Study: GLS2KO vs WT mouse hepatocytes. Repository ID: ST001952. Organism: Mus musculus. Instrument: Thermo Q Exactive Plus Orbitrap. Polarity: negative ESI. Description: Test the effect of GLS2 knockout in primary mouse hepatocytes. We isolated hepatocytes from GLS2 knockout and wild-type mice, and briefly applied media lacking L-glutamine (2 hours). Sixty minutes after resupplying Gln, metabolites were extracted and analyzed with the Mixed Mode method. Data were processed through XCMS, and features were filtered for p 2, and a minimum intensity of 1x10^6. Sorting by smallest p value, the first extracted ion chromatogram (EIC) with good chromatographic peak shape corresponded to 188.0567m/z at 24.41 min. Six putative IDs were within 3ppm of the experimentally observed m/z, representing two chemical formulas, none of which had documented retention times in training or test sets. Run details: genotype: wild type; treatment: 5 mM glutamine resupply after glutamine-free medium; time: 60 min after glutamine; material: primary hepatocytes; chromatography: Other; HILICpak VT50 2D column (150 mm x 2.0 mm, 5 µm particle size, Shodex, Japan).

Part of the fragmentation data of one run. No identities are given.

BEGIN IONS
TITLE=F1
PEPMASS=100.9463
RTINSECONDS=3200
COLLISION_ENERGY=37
84.9514 47
100.9464 999
END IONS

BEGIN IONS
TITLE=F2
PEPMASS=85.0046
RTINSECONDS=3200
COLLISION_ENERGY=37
52.1226 188
57.8968 197
72.5564 321
72.5599 211
74.0234 194
85.0048 999
END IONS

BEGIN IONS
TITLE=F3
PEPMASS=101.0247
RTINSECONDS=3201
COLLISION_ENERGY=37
84.9514 999
END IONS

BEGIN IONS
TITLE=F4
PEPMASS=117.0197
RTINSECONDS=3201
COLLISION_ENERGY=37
73.0299 999
99.9261 207
117.0207 267
END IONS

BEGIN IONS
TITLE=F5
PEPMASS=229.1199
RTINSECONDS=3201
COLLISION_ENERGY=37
58.0300 613
85.0299 769
93.1118 517
118.9419 495
229.1205 999
END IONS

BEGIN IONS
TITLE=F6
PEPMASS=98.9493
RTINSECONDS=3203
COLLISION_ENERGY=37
82.9544 45
98.9493 999
END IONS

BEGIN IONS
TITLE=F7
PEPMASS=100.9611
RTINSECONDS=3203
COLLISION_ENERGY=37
84.9515 999
END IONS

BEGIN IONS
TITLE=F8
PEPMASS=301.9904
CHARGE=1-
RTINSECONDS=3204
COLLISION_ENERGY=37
71.0133 25
102.0563 28
126.9054 999
END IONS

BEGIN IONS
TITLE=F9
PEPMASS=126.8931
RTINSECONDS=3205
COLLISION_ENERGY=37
126.9054 999
END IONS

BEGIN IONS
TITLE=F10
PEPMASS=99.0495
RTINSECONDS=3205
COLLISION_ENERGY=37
82.9544 999
99.0480 165
END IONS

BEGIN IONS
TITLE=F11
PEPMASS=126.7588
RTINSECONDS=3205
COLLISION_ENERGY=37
126.9053 999
END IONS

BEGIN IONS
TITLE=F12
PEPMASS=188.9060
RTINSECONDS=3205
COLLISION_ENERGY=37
52.0023 401
55.1597 432
71.7500 999
84.6247 466
84.8374 383
115.6695 400
END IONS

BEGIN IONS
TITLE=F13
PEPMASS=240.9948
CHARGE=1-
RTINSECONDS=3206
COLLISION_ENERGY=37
60.0643 61
65.3970 62
70.7458 57
71.4777 61
71.5824 73
74.5688 73
75.0089 999
76.0241 67
179.5575 65
193.3103 72
END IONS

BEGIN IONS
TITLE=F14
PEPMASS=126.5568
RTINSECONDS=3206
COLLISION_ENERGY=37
126.9052 999
END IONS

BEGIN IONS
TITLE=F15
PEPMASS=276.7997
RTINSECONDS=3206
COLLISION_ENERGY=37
77.9360 90
126.9052 999
137.8520 85
276.8001 853
END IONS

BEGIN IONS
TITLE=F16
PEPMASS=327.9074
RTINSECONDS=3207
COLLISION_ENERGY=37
126.9054 999
END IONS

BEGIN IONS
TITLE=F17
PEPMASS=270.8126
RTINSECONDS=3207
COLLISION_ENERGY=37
126.9054 999
END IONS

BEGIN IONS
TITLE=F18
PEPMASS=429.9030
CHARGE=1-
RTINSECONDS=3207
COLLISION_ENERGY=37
126.9054 999
159.5393 25
340.3072 25
386.8091 27
END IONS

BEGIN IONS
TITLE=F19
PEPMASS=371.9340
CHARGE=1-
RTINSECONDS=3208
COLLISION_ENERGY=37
126.9054 999
END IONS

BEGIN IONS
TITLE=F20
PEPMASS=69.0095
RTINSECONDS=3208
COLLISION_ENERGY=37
63.2029 999
69.0097 977
END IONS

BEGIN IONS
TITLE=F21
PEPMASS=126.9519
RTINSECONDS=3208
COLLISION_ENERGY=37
126.9053 999
127.0495 7
END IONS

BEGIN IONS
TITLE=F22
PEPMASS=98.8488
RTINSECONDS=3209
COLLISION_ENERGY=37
82.9544 999
END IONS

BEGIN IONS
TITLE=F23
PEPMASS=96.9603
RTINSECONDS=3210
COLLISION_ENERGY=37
62.8042 43
72.4152 49
72.4188 49
74.4019 41
76.4809 34
79.9578 54
83.7488 39
96.9602 999
END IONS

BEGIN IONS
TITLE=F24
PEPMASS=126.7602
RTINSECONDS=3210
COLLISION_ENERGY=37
126.9053 999
127.0519 9
END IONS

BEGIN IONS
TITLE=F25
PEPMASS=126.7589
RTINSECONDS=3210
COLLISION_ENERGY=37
126.9054 999
127.0515 7
END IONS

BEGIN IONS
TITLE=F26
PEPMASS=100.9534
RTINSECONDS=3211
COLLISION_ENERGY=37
84.9514 999
END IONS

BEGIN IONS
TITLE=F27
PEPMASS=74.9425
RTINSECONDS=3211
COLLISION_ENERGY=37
72.9932 999
END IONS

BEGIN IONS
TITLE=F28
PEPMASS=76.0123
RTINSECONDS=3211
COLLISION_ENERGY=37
72.2857 124
76.0122 999
END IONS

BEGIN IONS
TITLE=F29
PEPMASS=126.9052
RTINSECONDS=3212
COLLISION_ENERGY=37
126.9054 999
END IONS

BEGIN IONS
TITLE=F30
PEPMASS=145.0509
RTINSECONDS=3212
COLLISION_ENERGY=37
59.8652 790
67.6243 785
131.0898 999
END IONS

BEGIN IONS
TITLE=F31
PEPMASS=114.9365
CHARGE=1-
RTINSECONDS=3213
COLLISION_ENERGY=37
70.7328 20
72.7074 31
114.9367 999
END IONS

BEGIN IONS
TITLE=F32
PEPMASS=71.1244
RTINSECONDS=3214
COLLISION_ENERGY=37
50.4371 999
61.0769 914
END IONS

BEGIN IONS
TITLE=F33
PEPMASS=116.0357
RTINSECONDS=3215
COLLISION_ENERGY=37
52.5876 955
55.5611 999
END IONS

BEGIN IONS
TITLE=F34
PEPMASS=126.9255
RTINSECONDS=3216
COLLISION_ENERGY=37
126.9054 999
127.0497 5
END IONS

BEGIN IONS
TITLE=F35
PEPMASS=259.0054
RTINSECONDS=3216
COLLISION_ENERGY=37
75.0090 999
80.7186 438
86.2822 454
91.6067 401
END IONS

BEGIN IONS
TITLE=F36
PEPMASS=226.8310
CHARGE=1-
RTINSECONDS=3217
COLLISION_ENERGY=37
72.1258 34
72.1293 17
99.9261 678
101.5480 17
115.6331 16
118.5233 18
130.3962 20
226.8310 999
END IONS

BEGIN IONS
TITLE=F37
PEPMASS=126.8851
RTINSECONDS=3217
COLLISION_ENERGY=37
126.9054 999
127.0492 7
END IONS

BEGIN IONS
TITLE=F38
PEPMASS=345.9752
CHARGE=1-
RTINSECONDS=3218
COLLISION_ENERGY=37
58.5058 83
67.6611 95
71.3277 550
97.3891 104
100.9464 999
102.8271 107
104.4685 97
134.2541 104
298.7217 97
END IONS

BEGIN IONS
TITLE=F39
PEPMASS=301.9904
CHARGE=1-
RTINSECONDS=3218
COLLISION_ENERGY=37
53.4353 45
73.4149 49
124.0072 44
126.9054 999
182.4959 38
END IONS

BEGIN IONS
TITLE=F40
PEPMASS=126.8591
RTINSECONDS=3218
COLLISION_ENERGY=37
126.9053 999
END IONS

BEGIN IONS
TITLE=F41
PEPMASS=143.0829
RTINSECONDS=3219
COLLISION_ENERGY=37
66.8676 834
72.3704 808
75.2152 870
94.5683 999
END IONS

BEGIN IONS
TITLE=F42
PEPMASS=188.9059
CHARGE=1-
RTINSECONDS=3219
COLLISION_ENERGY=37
78.4721 154
120.9743 158
174.8899 999
178.4465 171
END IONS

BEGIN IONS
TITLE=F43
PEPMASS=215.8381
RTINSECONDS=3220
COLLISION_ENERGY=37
53.4170 15
99.4347 14
105.4442 18
126.9054 469
150.3410 16
151.0312 15
157.6693 15
215.8382 999
END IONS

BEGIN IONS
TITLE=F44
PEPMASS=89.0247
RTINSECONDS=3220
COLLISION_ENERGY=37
64.8364 421
69.4141 466
73.4975 433
89.0245 999
END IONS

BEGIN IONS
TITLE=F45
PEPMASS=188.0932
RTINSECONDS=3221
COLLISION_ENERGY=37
62.2551 568
63.4415 548
66.2298 603
72.0455 999
130.0431 639
150.4796 559
END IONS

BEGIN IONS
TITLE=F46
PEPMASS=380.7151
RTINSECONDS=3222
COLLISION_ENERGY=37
126.9054 999
380.7158 124
END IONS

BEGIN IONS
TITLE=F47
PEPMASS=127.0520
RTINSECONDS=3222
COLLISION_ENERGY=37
126.9054 999
127.0498 7
END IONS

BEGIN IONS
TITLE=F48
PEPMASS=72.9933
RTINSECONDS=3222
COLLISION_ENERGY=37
71.1373 159
72.9933 999
END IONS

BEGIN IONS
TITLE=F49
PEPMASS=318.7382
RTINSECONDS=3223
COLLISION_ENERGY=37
104.0017 38
126.9055 264
236.1147 35
318.7389 999
END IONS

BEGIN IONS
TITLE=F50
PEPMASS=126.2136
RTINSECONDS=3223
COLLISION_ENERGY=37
55.2065 218
71.8599 999
74.1981 207
79.6732 210
99.5012 269
126.2112 403
END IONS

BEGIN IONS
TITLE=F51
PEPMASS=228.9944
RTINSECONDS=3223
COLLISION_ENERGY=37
74.1635 861
90.7131 999
189.9569 889
END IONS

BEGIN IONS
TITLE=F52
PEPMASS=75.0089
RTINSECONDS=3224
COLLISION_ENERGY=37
72.9933 69
75.0090 999
END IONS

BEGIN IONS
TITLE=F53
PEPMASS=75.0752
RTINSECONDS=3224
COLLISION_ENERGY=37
72.9934 999
75.0739 75
END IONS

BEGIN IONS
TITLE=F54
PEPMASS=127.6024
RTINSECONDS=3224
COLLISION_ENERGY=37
67.7934 950
73.7757 932
88.8474 999
94.1413 898
96.3883 859
110.8974 879
END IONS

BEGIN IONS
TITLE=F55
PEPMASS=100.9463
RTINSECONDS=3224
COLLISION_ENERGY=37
71.0734 9
84.9513 39
100.9463 999
END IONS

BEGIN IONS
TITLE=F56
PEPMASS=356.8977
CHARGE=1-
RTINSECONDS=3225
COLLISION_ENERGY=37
126.9054 999
END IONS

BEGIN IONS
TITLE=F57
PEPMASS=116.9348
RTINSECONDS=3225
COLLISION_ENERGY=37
66.7838 58
73.0295 310
74.4207 52
116.9350 999
END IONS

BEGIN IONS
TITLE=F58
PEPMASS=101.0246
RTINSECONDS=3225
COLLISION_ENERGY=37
84.9515 999
END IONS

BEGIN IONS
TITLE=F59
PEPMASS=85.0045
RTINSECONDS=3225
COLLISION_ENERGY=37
60.9308 162
67.6675 170
72.5566 297
76.1364 165
85.0047 999
END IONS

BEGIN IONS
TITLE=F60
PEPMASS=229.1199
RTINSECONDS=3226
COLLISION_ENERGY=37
85.0297 999
117.7683 485
182.5495 472
END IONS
